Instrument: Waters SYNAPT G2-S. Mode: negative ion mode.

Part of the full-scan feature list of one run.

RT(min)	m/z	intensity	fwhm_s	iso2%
9.47	744.609	7.9e2	38	-
9.47	781.413	7.8e2	33	-
9.47	495.305	6.5e2	11	-
9.47	816.611	6.3e2	45	-
9.47	538.315	6.2e2	60	-
9.47	723.486	5.6e2	9	-
9.47	816.501	4.9e2	9	-
9.49	728.558	1.2e3	73	-
9.49	818.588	9.4e2	99	-
9.49	118.927	9.3e2	38	-
9.49	746.548	7.0e2	10	-
9.49	206.898	5.5e2	17	-
9.49	725.557	3.6e2	11	-
9.50	913.578	1.1e3	12	-
9.50	766.530	5.9e2	12	-
9.50	792.543	3.8e2	7	-
9.52	831.657	1.4e3	79	-
9.52	797.651	1.4e3	64	-
9.52	680.383	1.3e3	5	-
9.52	860.688	9.0e2	36	-
9.52	809.539	6.3e2	11	-
9.52	1028.476	5.7e2	6	-
9.52	679.364	5.7e2	18	-
9.52	731.484	3.7e2	6	-
9.55	691.498	1.1e3	7	-
9.55	826.553	8.5e2	23	-
9.55	757.411	6.8e2	30	-
9.55	848.424	6.7e2	11	-
9.57	903.522	1.2e3	27	-
9.57	878.526	1.0e3	11	-
9.57	845.675	7.3e2	29	-
9.57	902.548	6.7e2	18	-
9.57	736.369	6.3e2	28	-
9.57	1093.452	5.8e2	16	-
9.57	523.305	5.3e2	9	-
9.57	693.232	5.0e2	7	-
9.57	851.509	4.9e2	7	-
9.57	784.622	3.7e2	6	-
9.58	857.609	1.1e3	45	-
9.58	822.551	7.5e2	8	-
9.58	691.509	7.4e2	8	-
9.58	628.345	5.7e2	9	-
9.58	141.924	5.5e2	43	-
9.58	419.256	5.0e2	12	-
9.58	565.314	4.9e2	14	-
9.58	786.577	4.4e2	10	-
9.60	861.438	1.3e3	24	-
9.60	847.423	1.1e3	34	-
9.60	856.661	1.0e3	54	-
9.60	476.277	9.2e2	5	-
9.60	199.851	7.5e2	82	-
9.60	927.513	6.7e2	13	-
9.60	886.449	5.6e2	5	-
9.60	849.543	5.6e2	8	-
9.60	866.525	5.4e2	9	-
9.60	770.567	4.9e2	19	-
9.60	897.583	4.1e2	17	-
9.62	794.418	1.3e3	16	-
9.62	737.387	7.6e2	24	-
9.62	796.585	7.1e2	57	-
9.62	663.290	6.9e2	70	-
9.62	800.664	5.7e2	26	-
9.62	653.301	5.4e2	7	-
9.63	481.293	7.9e2	21	-
9.63	879.524	7.8e2	36	-
9.63	900.503	5.2e2	5	-
9.63	930.604	5.2e2	25	-
9.63	883.447	3.9e2	10	-
9.65	805.578	9.3e2	41	-
9.65	751.401	9.2e2	15	-
9.65	862.449	7.3e2	12	-
9.65	863.450	7.1e2	25	-
9.65	653.239	6.9e2	30	-
9.65	984.534	6.5e2	46	-
9.67	807.428	1.0e3	23	-
9.67	802.565	1.0e3	13	-
9.67	791.598	9.9e2	50	-
9.67	928.530	8.8e2	8	-
9.67	795.636	7.0e2	111	-
9.67	910.453	6.9e2	25	-
9.67	669.348	5.1e2	17	-
9.67	712.491	4.7e2	12	-
9.67	935.548	4.7e2	10	-
9.67	681.620	4.5e2	9	-
9.69	824.559	1.5e3	16	-
9.69	896.569	7.6e2	41	-
9.69	943.507	6.2e2	12	-
9.69	638.330	6.1e2	27	-
9.69	768.553	4.9e2	12	-
9.69	1002.467	4.6e2	17	-
9.70	669.296	1.1e3	9	-
9.70	865.552	6.5e2	25	-
9.70	827.550	5.7e2	11	-
9.70	718.398	4.9e2	5	-
9.73	703.490	1.1e3	37	-
9.73	956.550	1.1e3	88	-
9.73	407.187	9.9e2	15	-
9.73	718.609	9.1e2	50	-
9.73	664.481	8.7e2	104	-
9.73	747.486	8.0e2	15	-
